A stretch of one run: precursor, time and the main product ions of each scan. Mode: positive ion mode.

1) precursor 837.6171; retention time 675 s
184.072|100.0
124.083|28.2
279.088|27.7
336.142|18.4
297.095|15.8
834.565|14.7
835.674|12.7
290.138|12.0
239.152|10.9
416.033|10.9
164.006|10.7
522.598|10.4
454.495|10.3
185.077|10.2

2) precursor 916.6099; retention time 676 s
916.606|100.0
522.594|95.4
914.591|83.2
523.601|55.6
494.557|33.7
524.606|22.7
550.625|21.5
101.067|20.1
577.513|18.8
184.070|18.1
913.744|17.4
850.668|16.2
381.159|16.0
601.503|16.0

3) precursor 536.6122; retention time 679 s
536.608|100.0
264.266|44.8
534.558|42.1
492.544|38.6
254.285|37.3
282.279|35.4
494.527|33.1
283.297|26.0
271.314|21.0
270.308|20.0
299.299|19.2
493.548|18.3
482.529|16.9
163.150|15.0

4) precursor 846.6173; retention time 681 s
184.074|100.0
846.612|52.1
522.597|32.3
523.598|30.2
495.564|22.3
844.647|21.9
786.595|20.2
494.571|17.7
843.711|16.9
843.842|16.9
661.602|16.2
788.621|15.2
844.853|15.0
522.205|14.8

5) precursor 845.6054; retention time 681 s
845.610|100.0
184.072|86.7
279.086|44.2
522.595|35.5
843.654|27.5
786.604|25.6
523.610|23.7
842.841|22.6
264.258|17.1
788.625|17.1
263.234|15.9
139.025|14.8
235.093|14.2
409.208|13.9

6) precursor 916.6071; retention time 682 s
522.594|100.0
916.609|79.3
913.755|35.2
523.592|29.2
321.131|27.5
914.586|23.6
913.607|23.4
782.552|21.7
379.196|20.2
578.530|19.5
579.523|19.3
332.265|17.3
113.134|16.6
402.226|16.4

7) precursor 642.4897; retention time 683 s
253.068|100.0
181.047|52.3
229.070|44.4
209.079|39.9
309.132|24.9
191.068|22.3
213.075|19.5
163.074|18.9
235.057|18.8
254.069|17.5
255.070|17.1
327.144|15.6
211.053|14.4
193.047|12.1

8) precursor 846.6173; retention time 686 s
846.619|100.0
184.072|82.1
124.084|28.2
522.594|24.5
482.535|23.2
397.359|20.8
297.104|20.6
843.610|20.1
786.590|19.5
262.968|18.4
843.624|17.7
523.603|17.5
219.145|16.8
761.598|16.8

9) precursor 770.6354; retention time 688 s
184.086|100.0
164.018|48.4
325.119|35.2
627.580|34.7
307.103|34.5
767.707|32.9
120.972|26.3
251.139|24.9
770.635|24.2
766.879|22.5
768.648|20.2
767.882|20.0
605.589|18.8
768.605|18.1

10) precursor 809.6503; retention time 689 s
184.086|100.0
809.645|65.4
751.581|28.5
251.110|19.5
806.904|19.5
749.546|17.6
184.125|17.2
146.991|17.0
711.680|15.8
750.585|15.8
522.635|15.4
101.077|14.6
523.636|14.6
185.078|14.5

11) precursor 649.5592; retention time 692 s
647.546|100.0
649.558|65.4
213.105|33.7
264.305|24.1
535.407|22.1
646.722|18.0
590.526|12.8
587.515|11.4
217.153|11.1
211.092|10.6
282.317|9.6
212.091|9.5
537.420|9.4
423.265|8.8

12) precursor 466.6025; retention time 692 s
119.102|100.0
226.288|95.9
158.119|90.4
205.160|90.4
203.220|89.1
231.240|89.1
95.105|80.8
446.435|80.8
213.155|76.7
241.191|76.7
254.315|76.7
452.885|74.0
244.307|72.6
273.227|72.6

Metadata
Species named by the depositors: Pseudomonas aeruginosa group
Instrument: maXis
Material: sputum culture in artificial CF medium
Setting: pH 8
Project: WinCF pH Experiments
Accession: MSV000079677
